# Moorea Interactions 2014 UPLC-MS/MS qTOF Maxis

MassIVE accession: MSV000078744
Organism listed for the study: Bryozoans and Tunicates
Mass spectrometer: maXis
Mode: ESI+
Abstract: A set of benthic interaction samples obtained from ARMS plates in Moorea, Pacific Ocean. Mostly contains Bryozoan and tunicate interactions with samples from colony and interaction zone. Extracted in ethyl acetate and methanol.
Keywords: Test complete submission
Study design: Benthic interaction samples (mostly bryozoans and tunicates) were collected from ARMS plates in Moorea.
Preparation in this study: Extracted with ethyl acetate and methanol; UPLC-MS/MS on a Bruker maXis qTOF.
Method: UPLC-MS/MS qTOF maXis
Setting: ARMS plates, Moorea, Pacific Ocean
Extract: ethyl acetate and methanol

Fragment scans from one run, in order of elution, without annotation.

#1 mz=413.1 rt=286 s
119.0/100
121.0/76
301.0/67
278.0/62
286.9/61
332.7/61
113.0/60
284.8/60
372.7/60
128.1/59
170.1/59
195.1/58
320.8/58
135.0/57
327.0/55
175.1/53
197.1/53
228.9/51
267.0/50
293.1/50
302.8/50
338.8/49
411.0/49
162.9/48
238.7/48
256.4/48
388.8/48
161.9/47

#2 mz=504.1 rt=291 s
504.1/100
361.2/18
291.0/14
352.0/14
493.5/14
486.1/14
421.6/14
363.3/13
502.2/13
460.0/12
250.1/12
384.8/11
363.4/11
458.4/11
449.0/11
227.1/10
293.1/10
346.7/10
440.0/10
252.1/10
305.0/10
336.8/10
355.2/10
389.5/10
412.6/10
488.8/10
468.1/10
487.1/10

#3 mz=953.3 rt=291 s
488.1/100
953.3/30
489.1/30
490.2/22
851.1/19
490.1/17
533.3/15
836.0/15
427.1/15
376.2/15
412.2/15
449.1/14
467.2/14
488.2/14
223.3/14
747.1/14
299.5/13
360.9/12
510.1/12
866.7/12
251.1/12
820.9/12
122.0/11
739.5/11
354.6/11
934.0/10
314.0/9
936.5/9

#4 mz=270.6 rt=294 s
143.4/100
205.1/97
148.5/91
122.0/79
218.4/79
213.0/77
129.0/75
167.0/69
212.9/69
230.6/69
240.1/67
95.1/65
222.0/65
244.9/65
102.1/64
123.1/64
166.8/63
270.2/61
270.2/60
224.8/59
243.5/59
255.7/59
159.8/57
199.4/57
208.6/57
234.6/56
183.0/55
196.5/53

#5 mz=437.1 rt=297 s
437.1/100
219.0/27
282.3/27
368.3/26
161.1/25
227.8/24
388.8/24
179.0/23
388.7/23
331.1/22
284.9/22
323.0/22
348.7/22
380.7/21
395.7/21
437.1/21
211.8/20
303.0/20
304.0/20
316.9/19
348.8/19
379.7/18
418.1/18
127.3/18
205.0/18
325.8/18
108.1/17
192.8/17

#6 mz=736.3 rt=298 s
359.1/100
313.1/56
589.1/56
52.0/55
211.1/51
194.0/50
141.1/48
452.2/46
121.1/45
230.0/45
213.1/44
129.0/42
595.3/40
623.1/40
437.1/39
482.6/39
625.0/39
686.4/39
362.2/36
117.0/35
175.1/35
280.2/34
389.1/34
711.0/34
229.1/33
596.3/33
677.0/33
149.1/30

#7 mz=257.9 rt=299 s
236.9/100
197.0/48
160.0/45
134.9/43
198.9/43
240.2/41
145.0/40
215.0/40
218.9/40
229.4/40
172.9/39
105.0/37
172.9/37
234.9/37
234.9/37
252.9/36
163.1/35
139.0/34
151.0/34
236.9/34
95.1/34
107.1/34
229.1/34
237.0/34
256.2/34
217.9/33
201.0/32
213.7/32

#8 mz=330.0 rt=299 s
330.2/100
309.8/35
239.8/34
109.6/33
67.7/32
164.0/31
250.9/30
297.5/29
192.0/28
205.1/28
282.9/28
322.8/28
158.4/27
269.9/27
115.8/26
222.9/26
248.0/26
174.9/25
175.0/25
222.4/25
162.0/24
248.8/24
273.8/24
279.0/24
178.1/23
216.9/23
217.0/23
110.0/22

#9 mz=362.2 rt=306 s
300.2/100
256.2/67
132.1/47
196.0/33
134.2/31
135.1/28
302.1/26
329.8/26
282.8/25
270.2/23
330.8/23
301.2/22
112.9/22
76.5/21
278.0/21
301.2/21
281.8/21
300.2/20
161.0/19
234.9/19
146.1/18
362.2/18
130.0/17
230.9/17
246.9/16
257.2/16
287.0/16
355.3/16

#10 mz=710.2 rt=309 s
437.1/100
438.1/49
536.6/28
552.1/26
361.6/22
438.0/21
483.6/21
204.0/21
407.6/21
586.6/20
265.6/19
271.0/18
629.2/18
439.1/18
546.1/18
437.1/17
357.0/17
608.9/16
621.0/16
294.0/16
301.1/16
365.0/15
451.1/15
307.2/15
454.9/15
565.9/15
592.1/15
272.0/14

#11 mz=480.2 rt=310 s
318.2/100
283.2/92
343.8/59
390.7/58
384.0/56
412.8/56
222.8/54
406.7/53
274.2/52
178.1/47
236.9/47
196.1/46
221.1/46
271.1/46
281.1/46
462.2/46
480.0/46
375.8/45
171.0/43
297.1/43
438.0/43
331.8/42
356.1/42
220.9/41
238.2/41
245.0/41
321.1/41
370.8/41

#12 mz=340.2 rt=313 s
240.2/100
340.2/51
280.8/42
250.0/35
229.2/33
246.3/33
183.1/31
99.0/30
159.0/30
302.6/30
168.0/30
196.9/30
243.8/30
131.6/29
157.0/29
125.0/27
266.9/27
107.0/26
122.5/26
240.2/24
262.8/24
288.8/23
220.9/22
259.1/22
235.8/21
285.0/21
149.1/21
180.0/21

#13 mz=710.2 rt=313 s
437.1/100
438.1/45
438.1/11
437.1/8
460.8/8
537.6/8
107.4/7
571.0/7
146.7/7
429.0/7
435.1/6
439.1/6
526.8/6
400.5/6
163.3/6
607.6/5
168.0/5
321.9/5
276.8/5
463.5/5
437.8/5
440.9/5
621.8/5
636.5/5
288.5/5
338.8/5
393.5/5
616.1/5

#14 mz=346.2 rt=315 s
284.2/100
346.2/74
150.5/41
269.8/39
285.2/39
96.0/37
260.8/36
290.8/36
223.0/32
330.2/31
121.2/29
139.1/29
332.8/29
203.9/27
189.0/26
220.8/26
225.0/25
299.2/25
219.1/23
63.6/22
105.0/22
139.0/22
214.6/22
328.2/21
240.2/20
333.2/20
182.9/19
188.0/19

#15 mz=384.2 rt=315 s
384.2/100
300.8/22
157.0/21
258.0/20
233.9/20
341.1/20
306.3/19
382.1/19
172.4/19
226.9/18
237.0/18
174.9/17
384.1/17
197.0/17
318.8/17
320.2/17
191.0/16
332.7/16
170.0/16
324.0/16
341.0/16
121.0/15
222.5/15
291.0/15
225.8/14
254.9/14
372.1/14
335.0/14

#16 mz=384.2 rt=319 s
384.2/100
297.8/10
339.0/9
352.8/9
103.3/8
305.5/8
308.9/8
188.9/8
384.1/8
318.1/8
245.8/8
165.1/7
320.2/7
162.1/7
219.0/7
309.1/7
233.7/7
339.7/7
319.8/7
343.1/7
205.1/7
239.4/7
261.8/7
222.7/6
282.8/6
214.9/6
275.7/6
314.1/6

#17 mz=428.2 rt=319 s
428.2/100
317.8/13
240.9/11
345.4/10
159.0/9
394.8/9
169.0/9
366.8/9
369.8/8
227.0/8
267.0/8
316.7/8
338.3/8
377.3/8
255.0/8
195.1/8
329.8/8
159.9/7
370.7/7
250.9/7
368.8/7
203.0/7
238.1/6
348.9/6
351.1/6
230.9/6
186.1/6
219.4/6

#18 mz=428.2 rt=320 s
428.2/100
321.8/16
327.8/16
425.1/16
194.5/16
225.0/13
319.9/13
261.1/12
362.8/12
133.1/12
352.7/12
370.8/12
255.8/11
271.0/11
315.1/11
393.6/11
338.8/11
371.0/10
340.8/10
84.3/10
284.1/10
158.1/9
323.3/9
362.7/9
297.2/8
318.8/8
272.9/8
366.2/8

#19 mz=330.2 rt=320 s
330.2/100
312.2/32
133.0/30
146.5/27
182.9/24
260.3/24
271.2/24
226.3/23
253.5/23
212.9/22
225.9/22
200.8/21
248.0/21
53.5/20
170.0/20
270.3/20
228.2/20
254.8/20
270.2/20
273.8/19
136.0/18
242.2/18
287.9/18
136.1/18
180.9/18
270.8/18
270.9/18
136.9/17

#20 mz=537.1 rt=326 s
184.0/100
439.2/99
444.7/72
441.2/66
353.0/58
353.1/55
378.7/55
347.8/54
381.2/53
163.1/52
281.1/52
423.7/52
423.2/51
193.0/49
230.9/48
439.2/48
440.2/48
457.2/48
167.1/47
359.8/46
408.9/45
163.1/44
199.1/44
205.1/44
535.1/44
148.0/43
249.1/43
324.2/43

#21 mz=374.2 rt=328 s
374.2/100
313.2/73
307.1/60
312.2/60
354.8/58
211.3/52
289.8/52
147.1/50
255.8/50
158.9/49
241.9/47
101.0/43
169.0/43
355.2/43
118.1/42
226.2/42
205.1/39
232.9/39
273.3/39
246.0/38
200.9/37
336.8/37
154.9/36
353.8/35
219.7/34
275.8/34
336.2/34
336.2/34

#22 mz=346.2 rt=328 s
284.2/100
346.2/37
285.2/22
295.9/9
134.7/9
328.2/9
102.1/8
147.0/8
149.0/8
221.0/8
286.2/8
122.0/8
293.8/8
146.1/8
281.8/8
298.2/7
53.8/7
312.2/7
346.3/7
227.9/7
303.0/7
142.9/7
173.0/7
235.0/7
239.0/7
216.9/7
235.1/7
282.8/7

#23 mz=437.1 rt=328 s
437.1/100
303.0/14
382.8/13
184.0/13
334.8/12
297.8/12
303.7/12
344.8/12
275.9/11
332.3/11
404.2/11
81.6/10
163.0/10
164.0/10
281.0/10
286.9/10
275.0/10
362.8/10
137.0/10
156.9/10
210.7/10
363.1/10
405.9/10
435.2/10
435.2/10
94.0/10
281.1/10
358.8/10

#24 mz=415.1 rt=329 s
119.0/100
118.0/60
69.6/47
120.1/47
253.6/43
229.4/42
239.0/42
107.1/40
109.1/40
49.9/40
133.0/38
250.0/38
380.9/36
241.8/36
199.1/35
279.0/34
369.8/34
100.5/33
108.1/33
356.8/33
117.0/33
303.0/33
402.8/33
69.3/32
105.0/32
168.9/31
244.8/31
373.6/31

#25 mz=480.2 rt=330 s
318.2/100
300.2/80
282.2/66
319.2/25
342.2/21
315.1/19
123.0/18
211.1/17
320.2/17
141.0/16
361.0/16
409.4/16
121.1/16
206.2/15
173.1/15
200.0/15
314.1/15
265.2/15
308.8/15
363.1/15
145.0/14
331.7/14
383.2/14
133.1/14
127.0/14
315.9/14
480.2/14
103.3/14

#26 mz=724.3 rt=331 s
437.1/100
438.1/38
455.4/12
464.8/11
291.5/11
184.0/10
278.2/10
576.7/10
240.3/10
145.0/9
177.9/9
412.1/9
352.2/9
503.5/9
279.1/9
499.8/9
396.2/8
439.1/8
233.9/8
496.6/8
513.2/8
515.1/8
436.0/8
581.6/8
293.2/7
364.2/7
439.1/7
539.6/7

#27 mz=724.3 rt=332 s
437.1/100
438.1/39
516.4/32
724.2/30
131.0/24
184.0/23
225.1/23
437.5/21
596.6/20
447.4/19
392.7/19
430.9/19
691.0/19
592.0/18
490.9/17
546.6/17
525.8/17
104.1/17
129.0/16
282.4/16
228.1/16
395.7/16
542.6/16
372.7/15
527.0/15
329.2/15
342.7/15
437.7/15

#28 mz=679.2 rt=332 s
679.2/100
121.1/17
439.3/17
470.0/16
149.6/16
522.1/15
437.1/15
624.6/15
245.2/14
410.1/14
66.1/13
133.0/13
99.0/13
395.1/13
422.7/13
590.8/13
614.7/13
666.8/13
342.8/12
677.7/12
502.5/11
612.7/11
639.9/11
677.3/11
448.9/10
504.7/10
543.0/10
413.0/10

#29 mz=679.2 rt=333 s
679.3/100
437.1/20
464.2/18
187.1/17
506.9/15
677.3/15
135.0/15
363.7/15
475.9/14
502.2/14
678.9/14
336.1/14
534.4/13
439.1/13
372.8/12
453.0/12
486.1/12
679.1/12
423.0/12
539.1/12
560.6/12
619.1/12
573.0/11
268.0/11
362.9/11
408.7/11
413.2/11
473.7/11

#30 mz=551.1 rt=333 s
453.2/100
454.2/54
390.7/50
428.7/45
271.1/44
302.8/41
435.2/41
116.9/39
71.7/37
521.7/37
409.1/35
409.8/34
436.5/34
437.0/33
441.2/33
147.1/31
163.1/31
232.9/31
313.2/31
434.1/31
490.8/30
453.3/30
490.7/30
157.0/29
271.1/29
411.4/29
413.2/29
398.8/28

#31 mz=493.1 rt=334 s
184.0/100
123.1/84
104.1/49
147.1/44
164.9/35
163.0/35
311.1/35
106.5/32
347.1/31
139.3/31
187.0/31
105.0/30
199.1/30
377.2/29
52.7/29
145.2/28
285.2/28
360.1/28
193.1/28
262.7/28
332.7/28
54.3/27
126.1/27
185.0/27
377.8/27
125.0/26
228.9/26
313.2/26

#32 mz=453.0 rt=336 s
311.2/100
275.8/54
303.4/41
389.1/40
131.9/39
330.8/39
304.2/38
344.7/38
453.1/35
46.5/35
325.2/35
309.1/34
142.9/33
312.2/33
352.3/32
421.8/32
230.0/30
450.2/30
104.1/29
215.9/29
222.9/29
453.0/29
323.0/28
453.1/28
356.8/26
139.0/26
253.8/26
79.9/25

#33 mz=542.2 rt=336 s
184.0/100
405.2/63
542.2/32
428.7/28
58.2/25
83.3/23
349.2/23
425.1/23
67.2/23
424.1/23
376.3/22
327.1/22
339.4/22
498.3/21
63.3/21
393.0/21
395.4/21
451.4/20
263.5/19
322.9/19
337.1/19
400.8/19
402.9/19
334.3/18
340.8/18
370.2/18
444.3/18
480.3/18

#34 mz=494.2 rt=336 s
184.0/100
109.1/42
236.1/36
185.0/34
107.1/29
258.0/26
125.1/23
477.2/23
219.1/22
491.1/21
84.4/21
289.0/21
360.4/20
52.1/20
377.7/20
147.8/19
187.1/19
312.2/19
313.2/19
368.8/19
419.7/19
395.2/19
121.1/18
377.7/18
190.9/18
322.8/18
104.1/17
197.1/17

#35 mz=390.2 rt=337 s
328.2/100
390.2/32
354.8/24
284.2/22
46.5/21
372.2/20
324.4/18
48.6/17
282.8/17
329.2/17
166.5/16
320.8/16
243.3/16
256.8/16
115.1/15
233.3/15
254.8/15
340.0/15
240.2/14
111.3/14
228.4/14
177.4/13
207.0/13
284.8/13
149.0/13
298.2/13
104.1/13
185.1/13

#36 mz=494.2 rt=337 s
184.0/100
311.2/16
199.0/15
166.0/15
355.9/15
395.7/14
364.9/14
431.2/14
123.1/13
131.1/13
225.0/13
134.1/13
331.2/13
102.5/12
199.1/12
110.1/12
118.0/12
204.0/12
360.8/12
374.1/12
397.7/12
124.1/11
51.4/11
169.3/11
185.0/11
432.1/11
109.1/11
221.0/11

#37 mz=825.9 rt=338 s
437.1/100
325.2/50
359.1/38
721.2/37
609.2/35
642.5/33
492.2/31
742.5/31
755.2/31
823.2/31
55.8/30
440.5/30
653.5/29
704.6/29
368.2/28
502.7/28
745.0/28
808.2/28
323.1/27
397.1/26
629.0/26
299.5/25
522.1/25
723.5/25
666.9/24
725.9/24
766.9/24
778.0/24

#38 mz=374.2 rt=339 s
312.2/100
374.2/47
338.2/33
356.2/32
253.9/29
184.9/28
101.0/26
356.1/26
193.0/25
222.8/23
99.0/23
243.1/22
289.0/22
374.3/22
115.0/22
265.0/22
358.8/21
100.2/21
197.0/21
286.1/21
163.8/21
269.9/21
203.0/20
253.3/20
342.7/20
166.0/20
188.0/19
235.1/19

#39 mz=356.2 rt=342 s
356.2/100
338.2/66
73.6/35
138.5/35
95.1/34
132.0/33
106.1/32
258.9/32
279.8/31
69.8/30
341.1/29
329.8/28
112.6/26
168.7/26
108.8/26
202.1/26
260.8/26
339.2/26
212.0/25
237.6/25
210.8/24
237.8/24
250.8/24
248.9/23
305.7/23
336.2/23
283.1/23
291.0/23

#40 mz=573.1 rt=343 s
573.1/100
124.0/35
157.1/30
275.0/29
332.8/29
301.8/28
438.0/28
334.6/28
434.1/26
105.0/26
255.2/26
339.0/26
491.0/25
274.8/25
292.8/24
292.8/24
142.9/23
437.1/23
185.0/23
513.1/23
372.7/22
450.7/22
233.1/22
216.4/21
273.1/21
319.5/21
368.5/21
446.0/21

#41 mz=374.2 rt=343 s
312.2/100
374.2/80
313.2/39
298.9/28
136.9/27
167.5/27
290.8/25
374.3/25
95.0/25
108.0/25
136.1/24
322.8/24
272.9/23
312.0/22
68.7/21
202.0/21
324.9/21
125.1/21
166.5/21
261.8/21
293.1/21
325.3/21
136.9/20
101.0/19
354.2/19
284.5/18
324.0/18
104.1/18

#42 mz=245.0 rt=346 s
229.6/100
236.6/75
135.0/74
229.1/68
222.1/57
125.0/54
119.1/50
192.9/50
186.9/49
156.1/48
221.6/48
223.1/48
214.6/46
236.1/46
239.9/45
151.0/43
108.8/42
136.0/42
149.0/42
54.9/40
169.0/40
64.0/40
245.1/40
128.9/36
245.1/36
110.9/35
216.7/35
157.1/34

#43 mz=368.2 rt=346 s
268.2/100
368.2/77
159.0/34
183.9/34
176.9/31
311.1/31
338.2/31
125.0/29
209.1/29
202.8/28
177.9/28
191.0/27
194.8/27
253.8/27
161.1/26
220.9/26
149.0/25
137.0/24
154.1/23
168.9/23
243.0/22
338.7/22
192.9/22
252.8/22
322.2/21
228.8/18
203.0/17
307.1/15

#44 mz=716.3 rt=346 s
302.2/100
437.1/65
303.2/54
438.1/34
324.2/20
334.5/16
104.1/14
175.1/14
301.4/14
304.9/13
262.0/13
281.2/13
519.1/13
165.1/13
438.1/13
712.2/13
210.1/12
252.3/12
203.6/12
303.3/12
510.1/12
223.2/12
648.1/12
125.0/12
301.6/12
310.9/12
439.1/12
117.1/11

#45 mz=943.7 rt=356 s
943.7/100
528.7/45
681.3/45
545.6/42
743.5/41
145.1/41
431.0/40
395.1/38
838.9/36
135.0/35
335.0/34
518.2/34
316.2/34
471.0/34
630.6/32
625.0/29
386.0/28
727.9/28
943.8/28
357.1/26
923.5/26
125.1/25
633.3/25
525.1/24
858.4/23
738.5/21
773.8/20
828.4/20

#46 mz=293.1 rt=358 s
184.0/100
138.5/56
200.9/50
245.5/48
111.0/47
125.0/47
111.5/47
120.5/47
228.9/46
201.8/45
168.3/44
209.9/43
136.9/42
253.1/42
153.9/42
276.8/42
228.9/40
139.5/39
162.9/36
113.0/36
182.9/36
198.9/34
155.0/31
180.9/31
243.9/31
91.0/31
150.0/31
240.8/31

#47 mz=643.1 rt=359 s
282.9/100
361.2/18
131.1/18
203.1/11
264.9/11
437.0/11
643.1/11
214.9/11
57.8/10
91.0/9
216.9/9
107.1/9
177.1/8
259.3/8
638.9/8
194.0/8
284.9/8
403.0/8
517.1/8
384.1/8
186.1/7
284.0/7
356.9/7
203.0/7
639.2/7
313.1/7
533.0/7
105.0/7

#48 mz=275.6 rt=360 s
234.9/100
138.5/70
191.0/36
273.2/35
137.0/34
223.5/33
200.9/31
111.5/30
201.0/30
217.9/30
49.6/29
136.9/29
228.9/29
198.9/28
58.8/27
193.1/27
164.1/26
164.9/25
160.1/25
262.0/25
191.0/24
230.0/24
251.0/24
273.2/24
67.3/24
118.9/24
170.9/24
218.9/23

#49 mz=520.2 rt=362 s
184.0/100
104.1/17
475.0/12
263.1/11
520.2/10
76.2/10
86.4/10
93.0/9
263.4/9
518.1/9
60.4/9
110.0/9
47.7/9
295.5/9
362.1/9
363.0/9
440.1/8
258.0/8
272.7/8
308.1/8
326.2/8
388.0/8
339.2/8
401.2/8
123.1/8
312.4/8
375.1/8
376.9/8

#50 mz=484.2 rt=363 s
184.0/100
104.1/66
137.0/44
147.1/41
382.7/38
435.6/36
236.1/36
309.6/35
242.1/34
482.2/34
446.7/34
99.0/33
311.2/33
155.0/32
215.0/32
358.6/32
223.5/32
450.1/32
105.1/31
115.0/31
282.8/31
171.0/31
252.1/31
159.1/30
353.1/30
106.0/29
409.7/29
419.0/29

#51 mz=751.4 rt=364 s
184.0/100
171.1/21
185.0/16
574.1/16
141.0/15
682.2/15
183.5/15
565.3/15
336.1/14
437.1/14
377.1/13
417.1/13
647.5/13
108.6/13
137.0/13
648.0/13
659.0/13
293.1/12
432.8/12
72.5/12
751.4/12
181.4/12
337.0/11
632.2/11
591.5/11
644.9/11
52.2/11
102.7/11
